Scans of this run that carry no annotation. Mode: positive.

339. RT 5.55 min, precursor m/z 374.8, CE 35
290.8:100 315.0:3 357.0:5

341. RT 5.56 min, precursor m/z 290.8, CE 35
123.0:3 206.8:100

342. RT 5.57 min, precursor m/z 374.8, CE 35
290.8:100 314.9:2 356.9:3

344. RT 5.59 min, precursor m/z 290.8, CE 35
123.0:2 206.9:100

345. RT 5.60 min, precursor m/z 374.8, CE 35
212.9:2 290.7:100 315.0:2

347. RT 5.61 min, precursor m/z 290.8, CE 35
123.0:3 206.9:100

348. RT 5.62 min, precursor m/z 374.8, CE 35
290.7:100

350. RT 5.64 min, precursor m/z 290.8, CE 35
123.0:3 206.9:100

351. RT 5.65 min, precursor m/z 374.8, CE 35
290.8:100

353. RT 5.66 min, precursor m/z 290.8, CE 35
123.0:3 206.8:100

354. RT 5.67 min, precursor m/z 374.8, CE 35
290.7:100

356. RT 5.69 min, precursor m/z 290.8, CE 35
123.0:3 206.8:100

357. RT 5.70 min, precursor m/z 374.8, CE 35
290.8:100

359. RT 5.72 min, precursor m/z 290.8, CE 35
123.0:3 206.8:100

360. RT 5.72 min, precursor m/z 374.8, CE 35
290.8:100

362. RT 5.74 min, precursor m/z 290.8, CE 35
123.0:3 206.8:100

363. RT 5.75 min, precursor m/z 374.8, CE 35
226.9:11 288.8:3 290.7:100 328.8:4 338.9:3

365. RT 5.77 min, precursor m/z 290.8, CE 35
123.0:2 206.9:100

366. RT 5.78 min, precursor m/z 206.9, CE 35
122.9:100

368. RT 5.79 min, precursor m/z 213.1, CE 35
195.1:19 196.1:100

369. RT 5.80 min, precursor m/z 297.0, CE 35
85.0:4 173.1:4 211.1:4 213.0:100 223.1:30 228.9:8 237.0:7 255.1:5 278.6:5 280.1:8

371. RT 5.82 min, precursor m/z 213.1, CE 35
195.1:20 196.0:100

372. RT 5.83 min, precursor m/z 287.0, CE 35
209.0:9 211.0:19 213.0:5 251.1:100 268.4:3 269.1:3

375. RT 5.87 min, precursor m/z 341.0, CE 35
179.1:16 209.0:66 228.8:24 237.1:11 267.0:22 269.2:27 285.1:100 309.1:12 323.1:85 324.0:88

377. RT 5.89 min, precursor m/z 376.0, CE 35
308.0:100

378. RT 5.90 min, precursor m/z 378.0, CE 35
310.0:100

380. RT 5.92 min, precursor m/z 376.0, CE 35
308.0:100

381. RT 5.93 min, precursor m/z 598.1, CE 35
395.1:100

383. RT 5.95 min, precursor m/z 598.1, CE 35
395.1:100

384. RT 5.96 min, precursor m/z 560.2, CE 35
168.0:9 204.1:100 320.1:8 364.2:23 365.3:7 366.4:12 428.2:8 445.7:9 541.9:38 553.7:12

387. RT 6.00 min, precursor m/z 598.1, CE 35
395.1:100

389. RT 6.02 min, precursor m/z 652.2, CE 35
252.2:42 376.4:44 413.1:82 416.8:38 437.7:49 449.0:100 532.9:76 565.3:59 592.2:50 633.9:93

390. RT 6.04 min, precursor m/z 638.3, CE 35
296.3:11 342.2:6 416.9:100 426.3:6 462.9:8 474.3:12 488.0:7 577.8:9 579.1:8 620.0:12

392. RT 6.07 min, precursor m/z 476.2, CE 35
134.2:100 163.0:12 195.0:8 324.4:9 325.1:30 344.2:13 347.0:8 364.1:17 458.0:47 459.2:19

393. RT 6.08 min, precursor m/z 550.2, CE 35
208.2:30 255.0:100 262.3:18 416.8:96 435.3:20 452.3:22 459.9:26 460.8:35 532.3:56 536.4:24

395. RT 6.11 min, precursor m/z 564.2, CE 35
255.0:100 324.7:5 415.9:3 416.9:33

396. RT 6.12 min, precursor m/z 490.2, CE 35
148.2:100

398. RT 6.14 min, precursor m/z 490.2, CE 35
148.2:100 195.1:3 472.1:4

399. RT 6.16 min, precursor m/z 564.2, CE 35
170.9:4 208.5:3 221.2:4 222.1:5 237.1:3 255.0:100 416.7:33 447.5:4 454.5:4 547.0:3

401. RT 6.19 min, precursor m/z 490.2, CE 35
148.1:100 195.0:3 279.2:6 358.4:3 360.9:9 379.2:7 384.6:2 455.0:4 472.1:7 473.0:3

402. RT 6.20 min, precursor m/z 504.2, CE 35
148.1:100 324.1:9 369.2:20 375.0:7 384.4:7 392.0:13 399.1:7 468.1:15 486.1:21 487.1:11

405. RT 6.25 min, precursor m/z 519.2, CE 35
177.3:88 321.2:25 339.1:58 343.3:41 355.2:29 369.4:25 404.1:34 421.1:25 485.1:27 501.1:100

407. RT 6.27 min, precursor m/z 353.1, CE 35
134.1:7 175.2:6 177.1:100 207.2:8 232.1:7 249.1:6 293.2:9 295.1:6 297.1:26 335.1:19

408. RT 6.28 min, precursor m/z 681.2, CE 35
324.9:46 339.2:7 342.8:64 402.9:10 486.7:6 504.8:11 518.4:26 519.0:100 524.2:6 564.8:17

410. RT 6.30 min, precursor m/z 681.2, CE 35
324.5:13 325.1:25 339.1:7 342.3:8 343.0:41 403.1:7 504.8:6 518.7:100 524.2:6 564.9:16

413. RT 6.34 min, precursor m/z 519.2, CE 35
177.1:100 276.0:10 348.6:5 350.7:4 357.0:7 365.5:3 400.2:6 413.5:3 442.4:4 501.5:5

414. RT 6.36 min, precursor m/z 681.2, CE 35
211.0:28 329.4:67 417.3:50 433.4:41 461.4:45 533.8:35 595.5:100 652.5:24 664.5:22 667.0:36

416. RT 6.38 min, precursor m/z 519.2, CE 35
177.2:100 447.4:87

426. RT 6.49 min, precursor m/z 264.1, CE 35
200.1:5 228.0:22 246.0:100

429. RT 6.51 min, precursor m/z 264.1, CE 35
200.1:5 228.0:20 246.0:100

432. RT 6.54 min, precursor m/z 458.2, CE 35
261.4:52 266.4:38 278.1:86 296.2:100 309.1:99 325.0:32 352.3:56 422.3:32 439.6:98 440.3:58

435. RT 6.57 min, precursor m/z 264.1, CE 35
200.1:6 228.0:20 246.0:100

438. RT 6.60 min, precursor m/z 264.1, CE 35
200.1:7 228.0:22 246.1:100

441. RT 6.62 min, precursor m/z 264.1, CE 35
200.1:6 228.0:23 246.0:100

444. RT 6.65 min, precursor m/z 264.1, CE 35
200.1:7 228.1:27 246.0:100

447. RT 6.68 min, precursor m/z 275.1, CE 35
94.1:7 138.1:100 152.1:38 187.2:3 231.1:11

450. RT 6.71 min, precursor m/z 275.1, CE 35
94.1:7 138.1:100 152.1:38 187.2:4 231.1:10

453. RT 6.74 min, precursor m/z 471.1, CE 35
229.1:5 247.1:100 396.9:3 453.1:4

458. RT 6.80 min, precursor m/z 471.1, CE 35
229.0:6 245.1:12 247.1:100 379.0:6 396.9:8 435.0:9 453.0:20

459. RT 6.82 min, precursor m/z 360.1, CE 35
213.2:19 214.2:12 247.2:15 289.0:12 324.0:13 324.9:100 342.0:35 342.9:87 350.5:13 351.1:15

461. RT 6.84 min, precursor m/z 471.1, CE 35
227.1:2 229.2:4 245.1:100 247.0:76 358.2:9 378.9:4 396.9:5 435.1:18 452.9:20

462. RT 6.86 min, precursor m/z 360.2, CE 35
213.2:14 214.1:29 227.1:11 279.2:19 288.9:26 306.8:19 324.9:100 342.1:49 343.0:62 350.8:23

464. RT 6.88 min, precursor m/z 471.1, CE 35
245.1:100 247.0:26 358.2:8 435.0:3 453.0:5

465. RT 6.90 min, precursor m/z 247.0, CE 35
167.1:3 229.0:100

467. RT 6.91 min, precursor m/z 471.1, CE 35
245.2:100 247.1:31 358.3:8 435.1:3 452.9:3

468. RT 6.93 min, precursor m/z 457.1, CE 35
295.0:8 308.9:5 342.6:5 353.7:5 364.9:28 367.0:7 383.0:18 409.0:5 421.0:74 439.1:100

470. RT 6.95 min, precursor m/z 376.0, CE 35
308.0:100

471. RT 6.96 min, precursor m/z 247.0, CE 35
167.0:3 229.1:100

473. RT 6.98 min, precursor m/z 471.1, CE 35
245.1:100 247.1:44 358.2:8 376.3:3 379.1:2 381.0:3 396.9:6 435.1:2 453.2:10

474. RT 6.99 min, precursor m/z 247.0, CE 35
167.1:3 229.0:100

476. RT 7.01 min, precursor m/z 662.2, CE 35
259.0:17 287.0:61 305.1:74 323.1:31 414.9:19 451.0:21 478.4:21 479.1:100 608.6:22 626.7:26

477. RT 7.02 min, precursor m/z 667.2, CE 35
327.1:23 345.1:11 363.1:100 551.2:19 631.2:2 649.1:14

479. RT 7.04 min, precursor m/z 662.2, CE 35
287.1:32 305.2:76 323.1:15 415.1:19 478.9:100 530.1:18 542.5:15 608.7:34 626.6:13 644.2:15

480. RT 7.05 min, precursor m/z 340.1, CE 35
157.0:10 171.1:10 175.0:55 189.0:36 286.4:2 287.0:16 304.7:21 322.1:100

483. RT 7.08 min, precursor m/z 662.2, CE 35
269.1:17 287.1:20 305.0:67 322.9:19 450.8:25 479.0:100 497.1:14 531.1:18 608.9:14 626.8:22

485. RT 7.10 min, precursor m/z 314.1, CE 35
117.0:7 130.0:5 135.1:100 185.1:54 278.8:20 286.1:3 295.5:5 296.2:18 296.8:86 305.8:5

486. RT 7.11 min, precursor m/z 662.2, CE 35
258.9:47 287.2:60 304.8:57 341.0:32 452.2:33 479.0:100 530.3:35 557.8:29 626.2:34 644.2:77

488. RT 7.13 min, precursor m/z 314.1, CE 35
117.0:7 130.2:7 135.1:89 185.1:37 248.0:5 278.8:18 286.1:7 295.5:6 296.7:100 305.6:6

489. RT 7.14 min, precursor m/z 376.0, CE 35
308.0:100

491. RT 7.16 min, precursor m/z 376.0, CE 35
308.0:100

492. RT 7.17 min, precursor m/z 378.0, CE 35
310.0:100

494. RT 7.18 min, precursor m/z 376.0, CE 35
308.0:100

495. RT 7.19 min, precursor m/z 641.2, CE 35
383.1:100 423.1:3 494.2:6 512.1:74 552.2:2 623.2:20

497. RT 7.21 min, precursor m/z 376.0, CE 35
308.0:100

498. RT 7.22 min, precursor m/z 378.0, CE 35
310.0:100

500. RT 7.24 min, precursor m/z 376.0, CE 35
308.0:100

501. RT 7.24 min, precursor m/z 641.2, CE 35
383.1:100 423.2:3 494.2:6 512.1:79 552.2:3 623.2:20

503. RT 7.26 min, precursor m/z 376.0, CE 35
308.0:100

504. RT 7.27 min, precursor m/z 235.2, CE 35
86.1:100

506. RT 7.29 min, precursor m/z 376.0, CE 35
308.0:100

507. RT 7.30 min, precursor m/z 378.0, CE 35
310.0:100

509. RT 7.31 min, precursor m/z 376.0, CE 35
308.0:100

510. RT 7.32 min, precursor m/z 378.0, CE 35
310.0:100

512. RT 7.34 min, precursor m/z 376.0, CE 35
308.0:100

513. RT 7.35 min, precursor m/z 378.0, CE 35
310.0:100

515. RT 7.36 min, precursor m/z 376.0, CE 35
308.0:100

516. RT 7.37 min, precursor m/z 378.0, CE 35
310.0:100

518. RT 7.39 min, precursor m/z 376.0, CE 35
308.0:100

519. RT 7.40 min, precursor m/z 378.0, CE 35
310.0:100

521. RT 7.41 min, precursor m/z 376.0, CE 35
308.0:100

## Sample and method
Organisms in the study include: Glycyrrhiza glabra, Glycyrrhiza pallidiflora, Glycyrrhiza uralensis
Instrument: LTQ-FT (Thermo Fisher Scientific)
Sample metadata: isolate: KDRI2022_SE34_GG0001; tissue: leaf; organism: Glycyrrhiza glabra
Title: Comparison of leaf metabolits among Glycyrrhiza species
